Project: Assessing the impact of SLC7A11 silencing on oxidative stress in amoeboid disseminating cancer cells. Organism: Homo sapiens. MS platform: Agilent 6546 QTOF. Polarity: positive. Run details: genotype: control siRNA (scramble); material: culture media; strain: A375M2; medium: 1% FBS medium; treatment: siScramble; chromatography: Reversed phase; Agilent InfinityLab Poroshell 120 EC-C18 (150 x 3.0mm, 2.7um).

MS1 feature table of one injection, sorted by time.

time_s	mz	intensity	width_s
305	534.005	5.5e3	16
306	128.985	3.2e4	12
306	137.086	2.4e4	27
306	286.174	1.7e4	7
306	566.842	1.4e4	72
306	577.062	1.4e4	19
306	599.040	1.1e4	15
306	358.043	1.1e4	21
306	173.011	8.8e3	9
306	332.039	8.3e3	13
306	206.011	7.6e3	21
306	420.105	6.9e3	16
306	561.084	6.7e3	16
306	102.045	6.7e3	23
306	106.064	6.4e3	20
306	423.081	6.2e3	17
307	108.080	3.3e4	22
307	218.938	1.6e4	74
307	113.008	9.6e3	27
307	266.032	9.5e3	17
307	317.993	6.3e3	27
307	411.962	5.9e3	19
307	294.080	5.8e3	12
308	147.051	2.8e4	25
308	220.027	2.6e4	24
308	401.099	2.5e4	17
308	122.068	2.3e4	34
308	135.067	2.0e4	24
308	108.052	1.4e4	21
308	401.994	8.2e3	25
309	609.899	7.2e3	36
310	125.048	1.4e4	21
310	582.172	1.2e4	17
310	790.971	7.5e3	17
310	615.008	5.3e3	24
313	122.059	8.5e3	23
313	382.002	7.1e3	27
314	204.122	3.3e4	8
314	433.937	1.0e4	32
317	254.148	9.8e3	14
317	199.070	8.1e3	25
317	662.030	5.7e3	15
318	181.096	2.6e4	14
318	486.068	1.0e4	16
318	112.075	6.0e3	12
319	130.085	2.2e4	14
319	255.143	9.0e3	16
321	258.107	1.1e4	19
321	363.967	9.4e3	10
322	102.054	2.6e4	12
323	294.140	1.9e4	16
323	280.088	8.2e3	34
323	196.915	8.1e3	5
323	105.000	6.0e3	13
324	136.921	6.2e3	49
325	330.200	1.3e4	29
326	246.933	7.4e3	53
327	198.939	1.9e4	47
327	229.153	1.2e4	22
327	171.112	6.2e3	19
328	116.940	1.9e4	37
328	126.935	7.3e3	20
329	117.930	6.9e3	20
329	154.964	6.6e3	18
330	330.927	1.0e4	18
330	604.788	8.4e3	27
330	170.099	8.3e3	26
331	368.874	7.2e3	20
332	372.869	8.5e3	79
332	252.864	6.4e3	36
333	428.827	2.1e4	53
333	102.925	2.0e4	31
333	922.003	1.3e4	50
334	237.083	7.2e3	33
334	236.908	5.8e3	64
336	258.880	6.1e3	50
336	158.080	5.5e3	24
337	215.101	7.8e3	18
338	352.908	6.1e3	22
339	374.902	1.2e4	42
339	214.926	1.2e4	21
339	150.057	5.5e3	11
345	298.868	6.7e3	54
345	264.897	5.8e3	35
346	394.851	6.7e3	71
347	334.865	7.5e3	43
348	383.967	5.7e3	5
349	434.843	1.9e4	52
349	198.961	7.4e3	22
350	220.944	7.0e3	13
352	176.065	2.7e4	25
352	203.051	1.4e4	35
352	164.919	6.6e3	48
352	200.075	6.5e3	31
352	559.920	5.3e3	34
353	412.861	3.5e4	127
353	632.786	1.2e4	36
353	521.973	9.5e3	36
353	268.014	8.0e3	32
354	242.915	2.7e4	42
354	301.141	2.4e4	25
354	216.053	1.6e4	34
354	565.936	8.9e3	30
354	654.768	7.3e3	39
355	543.954	1.0e4	31
355	587.916	5.3e3	27
356	389.974	1.2e4	29
356	347.014	9.3e3	35
356	462.841	6.6e3	43
357	170.056	1.2e4	20
357	115.075	1.1e4	51
357	399.108	7.7e3	27
357	487.940	5.5e3	31
357	356.847	5.5e3	38
358	367.992	3.1e4	31
358	263.195	1.7e4	28
358	352.015	1.3e4	29
358	285.177	1.3e4	23
358	323.123	9.3e3	22
358	521.066	5.4e3	25
359	330.033	1.6e4	34
359	456.825	1.2e4	38
359	432.235	1.2e4	22
359	383.959	1.1e4	29
359	443.977	6.4e3	27
359	676.751	5.1e3	36
360	610.805	1.1e4	72
361	499.086	1.7e4	27
362	477.104	1.1e4	25
362	440.859	1.0e4	59
363	202.923	2.1e4	63
363	418.877	1.4e4	70
363	285.164	1.0e4	25
363	416.258	6.6e3	18
364	170.048	1.2e4	33
364	588.823	1.1e4	131
364	465.960	5.3e3	12
366	223.067	3.4e4	10
366	214.926	8.8e3	9
366	332.022	6.7e3	41
366	245.049	6.1e3	13
367	414.995	1.1e4	13
367	308.064	8.5e3	45
368	198.961	9.0e3	18
370	113.070	1.3e4	10
370	340.881	6.1e3	32
370	620.953	5.9e3	5
370	258.978	5.4e3	18
370	493.168	5.4e3	13
371	201.085	1.5e4	9
371	346.096	6.0e3	12
371	626.877	5.2e3	10
372	428.924	2.7e4	14
372	362.074	1.5e4	14
372	111.007	8.7e3	10
372	324.127	8.5e3	12
372	230.980	7.5e3	13
372	642.930	7.1e3	8
373	236.997	3.0e4	11
373	132.109	2.5e4	45
373	423.006	1.7e4	8
373	434.941	1.4e4	11
373	604.886	9.8e3	13
373	444.889	9.8e3	15
373	390.965	8.9e3	13
373	456.923	8.8e3	13
373	412.954	8.7e3	4
373	407.040	8.2e3	8
373	582.905	7.8e3	12
373	124.990	7.1e3	12
373	620.947	6.9e3	9
373	139.002	6.7e3	9
373	428.835	6.0e3	5
373	132.987	5.6e3	8
373	451.003	5.3e3	9
374	209.124	1.6e4	17
374	444.987	1.0e4	8
374	128.069	9.2e3	10
374	230.988	7.8e3	13
375	198.095	8.9e3	11
375	626.867	8.2e3	16
376	272.158	1.8e4	33
376	450.906	1.0e4	14
378	349.005	5.3e3	11
381	588.824	8.9e3	6
382	288.073	9.9e3	12
384	156.980	1.6e4	15
384	138.969	7.1e3	16
384	328.098	6.3e3	38
385	110.974	1.9e4	14
385	332.943	1.9e4	14
385	354.924	1.2e4	14
385	370.889	1.0e4	12
385	374.915	9.2e3	25
385	376.905	6.8e3	14
386	374.903	9.6e3	25
386	297.054	6.1e3	35
387	237.083	7.8e3	25
388	198.961	5.9e3	11
389	143.117	7.3e3	14
